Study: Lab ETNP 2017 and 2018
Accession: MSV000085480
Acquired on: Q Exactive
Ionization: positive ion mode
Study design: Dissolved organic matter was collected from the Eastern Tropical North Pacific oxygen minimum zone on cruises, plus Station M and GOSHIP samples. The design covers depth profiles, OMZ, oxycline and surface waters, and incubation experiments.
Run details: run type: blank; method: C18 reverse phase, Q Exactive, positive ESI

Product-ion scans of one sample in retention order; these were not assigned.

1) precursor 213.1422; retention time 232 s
Vs, > 50 %: m/z 213.142
S, 15–50 %: m/z 145.043 129.048 195.131
M, 4–15 %: m/z 84.960 197.110 179.100 131.027 143.997
W, ≤ 4 %: m/z 147.022 93.070 88.076 113.017 153.091 125.986 102.970 82.945 135.117

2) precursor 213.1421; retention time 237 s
Vs, > 50 %: m/z 213.142
S, 15–50 %: m/z 145.043 195.131 129.048
M, 4–15 %: m/z 197.111 84.960 179.100 131.027 143.997
W, ≤ 4 %: m/z 147.022 125.986 82.945 102.970 88.953 107.085 93.070 121.101 95.085 88.076 113.017 133.102 195.101 97.102 135.080 125.060 189.988 149.096

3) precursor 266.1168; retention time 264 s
Vs, > 50 %: m/z 175.002 266.117 243.101
M, 4–15 %: m/z 198.017 193.012 248.106 182.022 156.991

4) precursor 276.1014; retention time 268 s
Vs, > 50 %: m/z 168.991 253.085 184.986
S, 15–50 %: m/z 276.100 175.002
M, 4–15 %: m/z 99.987 117.998 170.970 229.995 211.985 187.002 192.006 271.096
W, ≤ 4 %: m/z 206.979 193.012

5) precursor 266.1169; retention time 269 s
Vs, > 50 %: m/z 175.002 266.117 243.101
S, 15–50 %: m/z 193.013
M, 4–15 %: m/z 198.018 248.106 156.991 180.006 182.023 87.044
W, ≤ 4 %: m/z 176.982 225.089

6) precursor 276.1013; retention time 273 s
Vs, > 50 %: m/z 168.991 253.085 184.986
S, 15–50 %: m/z 276.101 175.002
M, 4–15 %: m/z 99.987 170.971 211.985 229.995 187.002 235.131 117.998 192.007 193.012
W, ≤ 4 %: m/z 271.095

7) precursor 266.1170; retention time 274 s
Vs, > 50 %: m/z 175.002 266.117 243.101
S, 15–50 %: m/z 101.060
M, 4–15 %: m/z 248.107 198.018 193.012 156.991 176.981 180.007 182.023
W, ≤ 4 %: m/z 225.090

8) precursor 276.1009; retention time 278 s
Vs, > 50 %: m/z 168.991 253.085 184.986
S, 15–50 %: m/z 276.102 175.002
M, 4–15 %: m/z 99.987 170.970 229.995 187.001 271.096 117.998 155.070 211.985 206.979
W, ≤ 4 %: m/z 192.007 235.132 202.997 193.012

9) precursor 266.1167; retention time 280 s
Vs, > 50 %: m/z 175.002 266.117 243.101
M, 4–15 %: m/z 193.012 198.018 248.106 156.991 182.022 225.090
W, ≤ 4 %: m/z 243.077 176.981

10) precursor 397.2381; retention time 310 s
Vs, > 50 %: m/z 397.239
S, 15–50 %: m/z 379.314
M, 4–15 %: m/z 379.231
W, ≤ 4 %: m/z 321.802 305.873

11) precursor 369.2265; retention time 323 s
Vs, > 50 %: m/z 324.327
S, 15–50 %: m/z 117.091 118.095
M, 4–15 %: m/z 137.058 369.225 125.021 151.073 352.278 165.089 193.120 175.133 123.042 176.137 95.086 179.105 139.037 221.115 281.173 207.100 193.083
W, ≤ 4 %: m/z 235.131 101.096 86.097 195.100 167.068 249.148 153.053

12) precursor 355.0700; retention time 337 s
Vs, > 50 %: m/z 91.058 285.010 355.071
S, 15–50 %: m/z 268.978 303.021
M, 4–15 %: m/z 337.221 181.068 114.074 95.016 185.063 199.079
W, ≤ 4 %: m/z 93.037

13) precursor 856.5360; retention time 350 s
Vs, > 50 %: m/z 184.074
S, 15–50 %: m/z 311.259
M, 4–15 %: m/z 86.097 125.000 121.101 267.212 95.086 537.271
W, ≤ 4 %: m/z 81.070 201.163 285.222

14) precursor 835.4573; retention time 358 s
Vs, > 50 %: m/z 609.450
S, 15–50 %: m/z 184.074
M, 4–15 %: m/z 399.252 285.243 325.238

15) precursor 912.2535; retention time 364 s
Vs, > 50 %: m/z 91.058 359.029 355.070 299.062 285.010
S, 15–50 %: m/z 356.071 357.069 167.056 361.027 300.064 429.089 225.043 360.030 301.059 184.074 286.010 223.064 431.088 287.007
M, 4–15 %: m/z 149.045 430.090 373.089 268.977 227.022 169.052 114.074 371.103 92.057

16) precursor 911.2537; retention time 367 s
Vs, > 50 %: m/z 91.058 355.071 359.029 299.062 356.071 285.010
S, 15–50 %: m/z 360.031 167.055 429.090 286.010 300.063 430.090 223.065 225.044
M, 4–15 %: m/z 373.082 371.103 239.097 268.981 303.020 374.081 372.101 149.045 114.074 226.044 281.052 409.141 483.204 344.970

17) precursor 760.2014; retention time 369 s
Vs, > 50 %: m/z 299.062 355.070 91.057 285.010 223.064 225.043
S, 15–50 %: m/z 359.029 184.074 371.102 429.089 373.082
M, 4–15 %: m/z 268.979 167.056 281.053 303.021 227.023 283.031 297.083 86.097 342.998
W, ≤ 4 %: m/z 114.074 267.000 445.123 339.039

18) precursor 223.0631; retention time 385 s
Vs, > 50 %: m/z 223.064
M, 4–15 %: m/z 207.031 164.082 209.011
W, ≤ 4 %: m/z 91.057 107.849

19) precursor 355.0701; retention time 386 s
Vs, > 50 %: m/z 91.058 285.010 355.070
S, 15–50 %: m/z 268.979 303.021
M, 4–15 %: m/z 114.074
W, ≤ 4 %: m/z 93.037

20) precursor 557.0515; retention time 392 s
Vs, > 50 %: m/z 275.026 196.996 198.994 194.109 273.027
S, 15–50 %: m/z 193.102 179.085 395.202 165.070 358.070 283.133
M, 4–15 %: m/z 475.129 357.069 477.128 339.139 224.066 222.104 118.078 91.054 338.132 285.009 299.065 251.142 301.062 287.007 223.064 286.012 219.117

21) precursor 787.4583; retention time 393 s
Vs, > 50 %: m/z 561.449
M, 4–15 %: m/z 787.468 351.251 195.003 325.236
W, ≤ 4 %: m/z 577.266 95.086 559.436 285.241 551.259

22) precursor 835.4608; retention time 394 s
Vs, > 50 %: m/z 609.450
S, 15–50 %: m/z 399.252
M, 4–15 %: m/z 184.073 835.453 285.244
W, ≤ 4 %: m/z 299.061 325.241 360.028 325.210 632.110 355.072 551.250 136.849

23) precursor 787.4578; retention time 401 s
Vs, > 50 %: m/z 561.449
S, 15–50 %: m/z 124.087
M, 4–15 %: m/z 125.082 787.458 351.252 195.003 325.235 577.265
W, ≤ 4 %: m/z 559.436 551.250

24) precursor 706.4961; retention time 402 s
Vs, > 50 %: m/z 495.267 439.204 607.392 551.329
S, 15–50 %: m/z 663.455 383.142
M, 4–15 %: m/z 327.079 517.426

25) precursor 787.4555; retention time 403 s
Vs, > 50 %: m/z 561.449
S, 15–50 %: m/z 124.087 125.082
M, 4–15 %: m/z 787.461 351.252 195.003 325.235 125.071 125.091 577.264
W, ≤ 4 %: m/z 230.994

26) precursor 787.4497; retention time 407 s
Vs, > 50 %: m/z 561.449 124.087
S, 15–50 %: m/z 125.082
M, 4–15 %: m/z 787.459 325.236 351.250 577.264 195.003 125.072 125.091
W, ≤ 4 %: m/z 551.251 125.108

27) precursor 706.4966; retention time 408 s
Vs, > 50 %: m/z 495.267 607.392 551.329 663.455 439.204
S, 15–50 %: m/z 383.141
M, 4–15 %: m/z 327.079
W, ≤ 4 %: m/z 517.425

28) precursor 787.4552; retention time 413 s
Vs, > 50 %: m/z 561.450
S, 15–50 %: m/z 124.087 125.082
M, 4–15 %: m/z 351.253 787.464 195.004 325.235 577.268 551.249
W, ≤ 4 %: m/z 559.436 125.091 125.108

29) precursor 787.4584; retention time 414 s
Vs, > 50 %: m/z 561.449
S, 15–50 %: m/z 124.087 125.082
M, 4–15 %: m/z 351.251 787.465 195.003 325.235 577.266 125.091 125.072
W, ≤ 4 %: m/z 551.251

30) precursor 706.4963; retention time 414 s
Vs, > 50 %: m/z 495.266 607.392 551.329
S, 15–50 %: m/z 439.204 663.455 383.141
M, 4–15 %: m/z 327.079 517.426

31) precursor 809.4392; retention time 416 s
Vs, > 50 %: m/z 809.445
S, 15–50 %: m/z 555.223 581.239 329.028
M, 4–15 %: m/z 270.986 184.073 548.474 422.702
W, ≤ 4 %: m/z 522.052 622.664 340.843 171.956 91.058

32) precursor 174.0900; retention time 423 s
Vs, > 50 %: m/z 174.090 133.064 92.037
M, 4–15 %: m/z 106.053 147.079 132.056 111.056

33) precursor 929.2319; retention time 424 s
Vs, > 50 %: m/z 929.226 91.057
S, 15–50 %: m/z 357.068 358.069 356.071 361.027 355.071 299.061 301.060 167.056 285.009 287.008
M, 4–15 %: m/z 360.029 359.029 362.028 302.060 300.062 93.054 372.103 286.011 430.091 359.069 432.088 363.025 373.098 374.097 431.088 225.043

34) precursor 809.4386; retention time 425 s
Vs, > 50 %: m/z 809.446
S, 15–50 %: m/z 555.223 581.238 270.986 329.029
M, 4–15 %: m/z 91.057 184.073 198.974 311.258 299.197 299.063

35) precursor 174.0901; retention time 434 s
Vs, > 50 %: m/z 174.090 133.064 92.037
M, 4–15 %: m/z 106.053 111.055 147.079 132.056
W, ≤ 4 %: m/z 134.072

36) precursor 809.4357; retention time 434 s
Vs, > 50 %: m/z 809.447
S, 15–50 %: m/z 555.221 581.232 329.028
M, 4–15 %: m/z 270.986 312.263 311.258
W, ≤ 4 %: m/z 435.698 91.057 245.901 446.081 283.872 81.070 456.935 138.127

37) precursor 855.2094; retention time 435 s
Vs, > 50 %: m/z 855.207
S, 15–50 %: m/z 91.057
M, 4–15 %: m/z 358.068 357.070 184.073 361.027 287.008 356.071 299.061 301.060 362.028 300.064 285.011 360.029 302.061 355.071 286.011
W, ≤ 4 %: m/z 359.068 167.056 93.054 363.025 223.065 303.057 431.087 372.102 432.091 185.078 169.053

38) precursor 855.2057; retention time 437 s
Vs, > 50 %: m/z 855.208
S, 15–50 %: m/z 184.074 91.058
M, 4–15 %: m/z 357.070 185.076 356.070 125.000 373.103 299.063 752.976 213.098
W, ≤ 4 %: m/z 96.031

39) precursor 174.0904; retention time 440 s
Vs, > 50 %: m/z 174.090 133.064 92.037
M, 4–15 %: m/z 106.053 132.056 111.055 147.080
W, ≤ 4 %: m/z 134.072

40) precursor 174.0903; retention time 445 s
Vs, > 50 %: m/z 174.090 133.064
S, 15–50 %: m/z 92.037
M, 4–15 %: m/z 106.053 147.080 132.056 111.056

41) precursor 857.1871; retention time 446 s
Vs, > 50 %: m/z 857.188
S, 15–50 %: m/z 357.068
M, 4–15 %: m/z 91.058 299.062 91.871 358.073 469.197 184.074 513.201 528.793 273.184 515.841 339.136 285.009 167.056 133.967 99.135

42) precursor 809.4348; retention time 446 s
Vs, > 50 %: m/z 809.446
S, 15–50 %: m/z 555.222 581.233 329.029 270.988
M, 4–15 %: m/z 312.262
W, ≤ 4 %: m/z 273.181 313.273 286.982 81.070 462.845 101.967

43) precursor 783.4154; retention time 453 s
Vs, > 50 %: m/z 555.222
S, 15–50 %: m/z 329.028 285.243 270.987 522.462 286.247 311.259
M, 4–15 %: m/z 312.262 273.180 95.086 594.458 288.997 521.458 83.086 109.102 81.070
W, ≤ 4 %: m/z 512.263 198.966 97.101 286.982

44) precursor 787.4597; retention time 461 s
Vs, > 50 %: m/z 561.449
M, 4–15 %: m/z 195.003 787.462 351.251 577.266 325.237
W, ≤ 4 %: m/z 551.250

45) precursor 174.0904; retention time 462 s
Vs, > 50 %: m/z 174.090 133.064 92.037
M, 4–15 %: m/z 106.053 147.079 111.056 132.056
W, ≤ 4 %: m/z 134.072

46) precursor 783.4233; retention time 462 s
Vs, > 50 %: m/z 783.431
S, 15–50 %: m/z 555.222
M, 4–15 %: m/z 329.028 285.243 270.987 522.458 286.247 273.180 311.259 312.261
W, ≤ 4 %: m/z 95.086 288.997 81.070 521.457 453.283 198.965 286.981

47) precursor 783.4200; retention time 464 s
Vs, > 50 %: m/z 783.431 555.222
S, 15–50 %: m/z 329.028
M, 4–15 %: m/z 270.986 273.180 285.243 522.461 312.262 286.246 311.258
W, ≤ 4 %: m/z 288.997 81.070 95.086 97.101 83.086 121.102

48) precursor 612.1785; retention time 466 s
Vs, > 50 %: m/z 357.069 91.057 355.070 299.062 285.010
S, 15–50 %: m/z 239.095 287.008 356.071 167.056 301.060 223.064 225.043 241.092 286.010 300.063
M, 4–15 %: m/z 240.096 420.994 149.045 221.085 375.079 373.079 268.978 93.054 346.974 281.051 297.082 417.036 270.976

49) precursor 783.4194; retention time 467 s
Vs, > 50 %: m/z 783.431 555.222
S, 15–50 %: m/z 329.028
M, 4–15 %: m/z 270.986 285.243 522.460 273.181 286.245 311.258
W, ≤ 4 %: m/z 312.262 95.086 288.997 81.070 453.285 594.459 286.981 198.964

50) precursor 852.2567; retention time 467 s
Vs, > 50 %: m/z 184.074
S, 15–50 %: m/z 355.071 91.057 299.062 285.010
M, 4–15 %: m/z 359.029 86.097 784.432 125.000 371.101 223.062 167.056 429.088 225.044

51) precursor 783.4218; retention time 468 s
Vs, > 50 %: m/z 783.431 555.222
M, 4–15 %: m/z 329.029 270.986 273.181 285.242 286.246 522.459 311.259 312.262
W, ≤ 4 %: m/z 95.086 81.070 198.965 594.458 521.458 83.086 288.997 453.283
